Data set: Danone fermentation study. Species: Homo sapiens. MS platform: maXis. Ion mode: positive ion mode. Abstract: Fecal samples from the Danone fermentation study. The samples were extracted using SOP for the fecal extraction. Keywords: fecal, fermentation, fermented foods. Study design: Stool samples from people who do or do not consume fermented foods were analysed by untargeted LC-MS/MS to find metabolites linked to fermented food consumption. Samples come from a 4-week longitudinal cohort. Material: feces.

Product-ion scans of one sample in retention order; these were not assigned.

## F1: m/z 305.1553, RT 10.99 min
91.0566:2 149.9068:2 163.9159:3 164.1182:1 170.0271:3 180.8745:1 212.2374:2 235.0049:2 246.0054:2 303.1385:6 305.1583:100

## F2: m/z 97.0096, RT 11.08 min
79.0008:9 88.0036:45 95.0116:9 97.0097:100

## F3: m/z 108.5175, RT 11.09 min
77.9975:8 79.0157:8 86.0082:17 86.9792:5 87.0043:100 90.9496:5 94.0149:7 95.0110:15 96.0096:69 97.0111:25 98.0138:40 103.9959:4

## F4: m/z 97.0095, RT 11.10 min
77.0001:12 85.0075:12 87.0040:100 88.0009:10 95.0130:21 97.0092:39

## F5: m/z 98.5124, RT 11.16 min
74.9549:2 78.0002:4 86.0047:1 87.0047:79 88.0049:8 88.9985:2 90.9468:5 94.9961:1 95.0117:3 96.0093:100 96.9241:1 97.0094:15

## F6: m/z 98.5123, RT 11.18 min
74.9545:3 77.9989:13 80.9739:10 83.9964:4 86.0066:3 87.0042:100 88.0047:8 90.9471:6 92.9522:3 95.0120:5 96.0089:61 97.0105:10

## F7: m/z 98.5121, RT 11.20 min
76.9992:4 77.9975:17 86.0066:8 87.0043:68 88.0060:7 88.0222:6 89.0037:4 89.9664:3 90.9464:13 96.0094:100 97.0080:12

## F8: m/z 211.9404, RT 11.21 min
95.0835:4 105.0336:23 129.9862:5 131.9323:4 139.8422:5 149.0347:5 149.0608:77 149.9368:4 151.9059:3 152.9033:3 170.9134:7 175.9232:5 179.0073:3 180.9086:6 186.0245:4 188.9245:40 193.9304:35 201.1125:4 205.9293:6 206.9314:4 207.9494:5 211.9394:100

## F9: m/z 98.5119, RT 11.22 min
80.9708:2 81.9333:5 86.0057:11 87.0038:81 87.9719:3 88.0040:11 90.9473:20 95.0123:4 96.0098:100 97.0095:19

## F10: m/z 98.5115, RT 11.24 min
74.9523:1 77.9991:3 80.9731:1 81.9404:2 86.0082:4 86.9065:1 86.9377:3 86.9806:4 87.0047:98 87.0475:2 87.0670:1 88.0040:7 88.9535:2 89.9648:2 90.9471:8 92.9509:3 92.9794:1 95.0117:9 96.0091:100 97.0086:14

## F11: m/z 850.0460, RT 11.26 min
105.0326:4 175.9911:4 236.9652:4 245.9394:5 246.9234:5 288.0061:5 319.9368:5 431.9505:6 451.9539:4 462.0062:5 543.9634:12 544.9649:4 563.9566:5 583.9636:8 675.9770:17 695.9820:4 698.2031:4 807.9983:100 809.0059:38 810.0447:4 820.2262:4 850.0437:20

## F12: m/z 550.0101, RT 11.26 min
95.0133:5 113.9658:4 115.9604:24 116.9589:3 131.9735:6 133.9694:17 151.9819:11 247.9357:7 250.9113:4 319.9395:4 320.9200:4 364.9956:3 431.4980:4 466.7688:3 526.0045:8 526.4908:9 526.9927:100 527.4958:33 527.9998:11 528.4938:4 536.9961:10 537.4929:4

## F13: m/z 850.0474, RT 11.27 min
233.9030:4 236.9658:7 243.9458:3 245.9368:7 299.9272:4 319.9313:5 327.9833:5 471.9561:3 543.9610:8 563.9619:3 583.9854:4 655.9677:3 675.9739:9 676.9897:3 760.3138:3 807.8035:4 807.8680:6 808.0012:100 808.9937:22 809.0510:4 810.0070:3 850.0421:36

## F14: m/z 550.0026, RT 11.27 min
105.0315:4 113.9644:4 115.9603:20 133.9699:27 151.9803:3 202.9639:3 227.9272:3 246.9231:2 247.9313:6 250.9184:3 320.9132:3 431.9474:3 469.9894:2 503.7523:3 522.2202:3 525.9948:7 526.4980:2 526.9948:100 527.4898:19 527.9926:17 537.0006:5 537.9963:6

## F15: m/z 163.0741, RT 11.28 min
95.9742:5 104.9552:9 105.0336:29 106.9547:5 107.9497:5 113.9632:10 117.8382:5 117.9588:4 117.9817:10 118.9993:7 119.0916:6 133.9726:5 139.9901:7 144.0014:9 149.9666:6 159.9378:5 163.0749:100

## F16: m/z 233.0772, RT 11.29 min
105.0321:17 139.9849:13 148.9886:7 166.9797:7 170.9147:19 179.9141:7 180.9103:7 185.9724:8 186.9720:7 188.9258:23 193.9322:48 197.0105:8 209.0663:11 209.9487:26 210.9002:9 210.9186:12 211.9416:89 215.0220:16 217.1136:9 220.9821:7 228.9199:9 233.0761:100

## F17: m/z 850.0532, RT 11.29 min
105.0326:4 185.9597:3 232.9250:4 243.9452:4 245.9363:9 247.9259:3 248.9179:3 319.9431:4 432.9451:3 515.1877:3 543.9621:4 563.9669:5 655.9708:5 675.9738:9 702.5853:3 767.5778:3 794.6396:3 807.8971:4 808.0027:100 808.8712:3 809.0045:13 850.0585:31

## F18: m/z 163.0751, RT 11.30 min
92.9687:3 105.0330:31 116.9664:3 117.9710:7 119.9770:3 123.0430:4 131.9768:3 139.9787:17 144.0078:5 148.0285:3 152.0121:4 159.0857:5 159.9686:3 160.9910:4 163.0735:100

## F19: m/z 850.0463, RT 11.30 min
101.0602:3 143.1038:3 236.9694:2 245.9321:2 247.9308:3 317.9464:2 350.2028:2 411.9359:4 431.9396:3 539.1564:3 543.9568:4 563.9592:4 675.9797:7 693.9360:2 748.9056:2 762.0450:3 807.8491:3 808.0001:100 808.9277:3 809.0020:20 810.0192:4 850.0560:30

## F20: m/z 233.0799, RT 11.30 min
105.0320:13 161.9888:8 169.0008:6 170.9103:17 180.9078:9 182.9995:7 187.9599:6 188.9226:22 191.9423:8 193.9263:18 197.0090:9 199.9465:11 208.9725:6 209.0325:6 209.9447:9 210.9119:8 210.9317:11 211.9431:40 215.0294:8 228.9457:7 229.9299:12 233.0782:100

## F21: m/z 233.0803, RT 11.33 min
118.9426:5 134.8970:5 148.0678:8 169.9424:5 170.9142:15 172.9477:4 177.0943:6 180.8992:4 188.9242:23 191.9455:8 193.9355:10 194.8414:8 209.9418:9 210.8972:8 210.9328:12 211.9415:42 212.8684:7 212.9593:5 215.0208:13 218.0691:6 229.9543:5 233.0791:100

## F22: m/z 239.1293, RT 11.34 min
105.0318:36 117.0902:11 118.0947:3 147.9711:4 160.9399:8 163.0744:100 164.0847:10 170.9114:9 171.9191:5 176.9842:6 178.9726:4 188.9252:25 190.9579:3 193.9318:14 211.9403:44 215.9091:9 215.9407:5 216.9175:10 229.9498:4 233.9233:20 234.9327:7 236.0038:4

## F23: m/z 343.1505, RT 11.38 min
77.0389:3 105.0334:38 106.0356:3 149.0616:9 162.0854:4 163.0156:5 163.0755:100 164.0753:16 267.9026:4 269.8906:4 272.8594:2 282.8391:3 282.9075:2 295.3644:3 298.9448:4 300.8783:3 302.3758:4 307.8767:3 312.8353:3 320.0840:3 326.8952:4 339.3771:6

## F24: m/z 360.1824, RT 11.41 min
77.0381:4 105.0337:23 105.9430:5 163.0753:100 164.0780:14 229.1212:4 252.9147:4 262.8864:7 289.1787:5 292.8521:4 296.8544:5 306.8657:5 310.8638:4 313.8638:4 314.8755:12 324.8936:6 330.3685:5 332.8810:4 336.8559:5 337.8974:5 354.8619:6 356.8196:4

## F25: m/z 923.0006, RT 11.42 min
229.9232:4 245.9365:6 246.9200:4 247.9327:20 250.9112:10 319.9360:5 321.9303:14 341.9369:4 433.9442:5 451.9524:5 453.9502:8 454.9361:4 545.9538:7 563.9648:4 565.9641:20 657.9742:5 675.9780:5 677.9756:37 678.9733:4 789.9891:54 790.9958:9 923.0123:100

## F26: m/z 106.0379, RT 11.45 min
77.0378:55 106.0353:100

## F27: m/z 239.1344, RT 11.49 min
105.0344:57 106.0353:5 123.0473:4 150.9095:6 160.9408:5 163.0736:100 164.0783:19 171.9271:4 177.9784:5 178.9429:11 180.9048:5 188.9250:15 198.9008:4 201.8454:5 203.9148:9 209.9541:5 211.9391:9 216.9137:4 218.0532:6 228.9975:6 233.9229:8 233.9628:6

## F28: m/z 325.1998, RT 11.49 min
105.0331:10 118.9222:7 125.0914:7 129.0109:11 185.9260:11 188.9176:8 205.1032:8 213.8511:9 242.8566:10 262.8929:8 264.0103:8 269.1352:8 270.9258:8 276.8966:9 280.2322:9 285.8969:10 287.8777:8 288.8802:9 296.9414:12 299.0815:10 323.0823:8 325.2023:100

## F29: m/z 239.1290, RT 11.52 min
105.0330:31 106.0357:4 109.0611:3 117.0892:7 124.0504:5 150.9662:4 163.0754:100 170.9134:6 171.9197:3 178.9550:9 188.9236:17 190.9066:4 200.9840:5 204.9171:4 211.9205:6 211.9443:12 215.9103:5 216.2130:5 216.9207:5 233.9285:6 234.9281:4 235.0319:4

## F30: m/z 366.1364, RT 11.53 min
95.0473:6 96.0885:7 183.1175:6 209.0520:5 239.9597:6 245.8265:7 246.9299:6 249.9900:6 260.2698:6 283.0258:8 283.8987:6 294.9294:8 294.9874:5 295.8714:11 311.0031:9 319.1547:6 325.0083:6 329.8548:5 339.3393:6 342.8594:7 350.7925:5 366.1418:100

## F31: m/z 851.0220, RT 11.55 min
105.0327:4 131.0729:3 243.9430:3 245.9349:5 248.9154:3 266.9243:2 299.9347:5 319.9380:4 451.9492:3 453.7120:3 528.7399:3 543.9524:3 543.9767:4 635.9663:3 647.2762:3 675.8310:3 675.9799:11 702.3774:3 807.9014:6 808.0055:100 808.9994:19 810.0028:3

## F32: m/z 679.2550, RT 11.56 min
163.0680:6 337.1067:58 338.1125:10 360.8376:7 365.0894:7 365.1348:100 366.1441:30 387.0670:6 398.9549:7 401.7304:6 421.9885:6 432.7248:11 524.7114:7 561.7188:6 571.8218:7 597.9544:11 612.6708:7 612.7453:6 622.5334:8 637.2875:8 658.9268:6 667.6942:6

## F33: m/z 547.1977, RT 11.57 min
115.9639:10 162.9693:4 173.9917:8 178.9910:5 233.0374:5 233.0839:12 336.7188:4 337.1058:100 338.1077:15 354.8044:5 368.8025:5 405.0287:6 451.0602:5 471.9956:8 506.9621:5 509.7038:5 526.4916:7 526.9921:21 528.9991:5 537.9843:5 539.8510:5 543.2072:5

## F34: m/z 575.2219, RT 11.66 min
259.0802:7 261.1111:32 262.1223:19 278.0033:17 306.8309:8 329.8743:11 337.1053:100 338.1043:24 339.1104:15 365.0325:11 365.1350:46 365.2750:7 382.7799:8 398.8919:10 447.9442:8 467.1900:7 496.8093:8 523.0601:7 523.2875:11 547.7524:9 562.5197:7 573.4234:10

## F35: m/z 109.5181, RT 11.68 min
86.0068:26 87.0042:97 88.0048:18 95.0130:8 96.0095:100 99.0144:21 105.0143:16

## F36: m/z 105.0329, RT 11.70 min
77.0372:11 81.0987:12 95.0430:6 99.0076:8 105.0346:100

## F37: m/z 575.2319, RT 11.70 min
124.0416:11 237.2066:7 247.9387:8 261.1082:24 262.0881:8 302.8741:7 306.7687:7 314.8206:10 321.9395:9 337.1061:100 338.0948:14 365.1367:39 366.1372:11 379.4145:12 389.0610:12 391.0175:8 439.7257:9 453.0395:8 456.2592:8 490.8419:10 492.7451:7 499.8391:9

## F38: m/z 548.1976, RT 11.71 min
74.9363:4 85.0987:4 115.9587:16 151.9826:4 233.0781:14 234.0775:5 234.9715:4 248.9250:4 331.8531:4 337.1044:100 338.1049:27 357.9524:5 365.0269:4 398.0584:4 454.9037:4 473.4508:5 492.8728:5 503.0919:4 526.9905:32 527.4885:8 528.0022:6 528.9594:5

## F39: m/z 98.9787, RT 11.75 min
87.0045:100 96.0088:62 97.0124:20

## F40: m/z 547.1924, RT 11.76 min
115.9582:6 131.9734:7 151.9813:12 185.9501:5 233.0749:8 249.8697:5 283.0239:5 336.9615:5 337.0516:5 337.1034:100 338.1095:24 344.7776:6 384.8547:5 413.2428:6 455.9522:6 477.4362:5 480.1131:6 480.9015:5 525.0650:6 526.5315:7 526.9939:25 535.5219:6

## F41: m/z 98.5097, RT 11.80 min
87.0038:52 96.0086:100 97.0095:23

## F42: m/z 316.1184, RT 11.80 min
105.0336:13 149.0598:100 150.0635:12 282.1627:1 285.8929:1

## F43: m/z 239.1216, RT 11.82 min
105.0331:41 117.0928:14 117.9578:5 123.0440:6 160.9331:3 163.0399:5 163.0768:100 164.0774:11 164.9256:5 168.9917:4 172.9774:3 176.9436:4 188.9224:13 189.9229:5 196.0070:4 203.8857:6 206.9052:4 209.0234:4 216.9210:5 228.9060:3 233.9468:4 235.0869:4

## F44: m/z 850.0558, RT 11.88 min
105.0209:2 154.9910:2 245.9371:9 246.9248:3 279.9547:2 319.9345:3 339.9455:3 360.9352:2 404.8126:2 419.8969:2 431.9467:4 451.9641:2 523.9485:3 528.7953:2 543.9581:4 609.6105:3 675.9799:8 808.0000:100 808.2188:3 809.0018:11 810.0042:8 850.0571:26

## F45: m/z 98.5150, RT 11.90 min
77.0037:16 77.9991:12 86.0075:10 87.0062:43 87.0766:9 96.0080:100 96.0925:7

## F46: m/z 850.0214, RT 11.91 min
173.9885:3 221.9434:3 244.9239:3 245.9436:4 299.9335:5 319.9412:6 335.9484:4 391.9293:4 471.9676:5 527.7213:5 549.8597:4 558.4392:4 563.9622:5 583.9346:4 655.9710:12 675.9852:21 676.9787:5 703.2784:6 808.0001:100 808.9387:4 808.9963:19 810.0154:4

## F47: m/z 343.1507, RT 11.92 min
96.0514:2 105.0345:19 137.9700:2 149.0562:2 163.0745:100 164.0553:2 164.0786:11 172.9477:2 261.8557:2 261.9666:1 265.8859:2 274.0022:2 276.9088:2 285.9890:2 301.0007:1 303.9769:1 311.8743:2 313.2082:2 318.8976:1 322.0072:2 324.8530:2 327.8948:1

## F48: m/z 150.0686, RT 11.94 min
87.0421:4 99.0010:6 105.0332:100 105.9666:7 106.0388:7 106.8835:4 108.9435:4 110.0086:11 113.9633:5 122.0204:4 128.0105:7 130.9579:4 132.0011:3

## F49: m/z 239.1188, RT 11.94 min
105.0002:8 105.0339:57 117.0900:25 121.0662:5 123.0449:11 123.9813:5 149.0604:5 150.0631:6 162.9436:6 163.0760:100 164.0775:16 173.9516:7 179.0043:7 192.9892:8 215.9336:10 215.9957:6 223.2034:5 226.9424:6 232.9279:8 233.9290:9 234.9214:7 235.9214:7

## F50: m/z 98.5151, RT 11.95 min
80.9749:14 87.0040:100 95.0126:13 96.0073:20 97.0108:13

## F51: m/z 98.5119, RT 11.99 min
78.0009:27 87.0017:74 90.9450:19 90.9695:17 96.0109:100

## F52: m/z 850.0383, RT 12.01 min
106.0357:3 225.9312:3 232.9206:4 233.9865:3 245.9390:4 317.9375:3 319.9233:5 391.9329:4 431.9658:3 543.9706:5 563.9670:4 583.9711:4 635.9545:6 655.9692:6 671.9020:3 675.9724:6 692.3002:3 695.9780:4 747.0999:3 807.9998:100 809.0045:15 810.0071:4

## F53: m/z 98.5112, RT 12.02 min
80.9745:6 87.0043:100 91.9496:6 95.0121:14 96.0090:40 96.0799:7

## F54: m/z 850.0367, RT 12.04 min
175.9868:5 246.9177:4 247.9344:5 323.8993:3 340.9355:3 344.9435:3 384.8300:3 389.9769:3 403.9700:3 563.9631:4 601.9537:3 649.4434:3 657.2060:4 675.9752:15 686.4965:3 693.9891:4 807.7442:3 807.9120:4 807.9985:100 809.0102:12 809.9708:5 850.0442:35

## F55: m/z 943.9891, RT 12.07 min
233.0775:7 261.0909:8 414.8613:8 567.9912:8 619.4428:8 632.0527:7 674.7357:8 692.4518:8 693.9360:8 696.7968:6 713.8951:8 753.1266:7 760.3404:9 760.4720:7 774.4766:10 798.8195:8 802.9718:7 811.4620:6 816.1834:8 825.3267:8 827.5135:8 943.9948:100

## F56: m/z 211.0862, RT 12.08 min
77.0405:2 93.0673:2 105.0325:39 106.0382:2 125.9771:2 131.0703:2 135.1224:2 136.9092:1 141.0251:2 144.0019:2 149.0586:100 150.0108:2 150.0643:11 168.0113:2 170.9110:2 181.9587:4 187.0380:2 188.9301:3 193.1231:2 193.9355:2 199.0550:1 201.1835:1

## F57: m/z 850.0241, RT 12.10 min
149.0564:6 175.9924:9 245.9356:11 247.0146:4 248.9213:6 370.9808:5 431.9630:3 456.9641:4 481.3878:5 543.9587:6 563.9578:5 635.9764:4 655.9684:4 656.8204:4 675.9835:14 696.0223:3 740.8403:4 756.7933:3 807.8663:9 808.0013:100 809.0088:14 810.9089:4

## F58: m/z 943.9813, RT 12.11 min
195.0334:66 281.1492:47 283.0164:55 350.7864:71 386.6679:47 472.0364:58 622.0206:76 632.7781:100 665.9991:50 678.7289:82 679.7489:55 702.5187:66 748.9261:61 766.5827:58 785.8515:71 788.7159:63 803.7944:58 808.7889:71 809.0978:66 836.6110:61 922.0090:50 923.0396:58

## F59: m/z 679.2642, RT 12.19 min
131.1711:12 215.0221:7 243.0979:7 284.8726:6 322.8671:6 333.8492:10 337.1059:77 338.1079:31 362.0206:6 365.1396:100 366.1031:7 366.1385:34 367.1334:7 367.3529:6 427.6924:6 496.2049:7 504.3838:7 506.9259:8 510.7014:6 591.0552:8 618.4785:8 675.9592:6

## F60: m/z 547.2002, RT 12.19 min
133.9684:7 162.9674:4 233.0785:20 268.8984:4 337.1056:100 338.1123:19 344.2380:4 345.9335:3 350.2811:4 393.0606:3 403.1970:3 451.0388:8 475.7687:4 477.0450:4 514.1694:4 525.9871:5 526.5084:7 526.8925:3 526.9999:12 527.5005:9 536.9945:5 538.5113:4
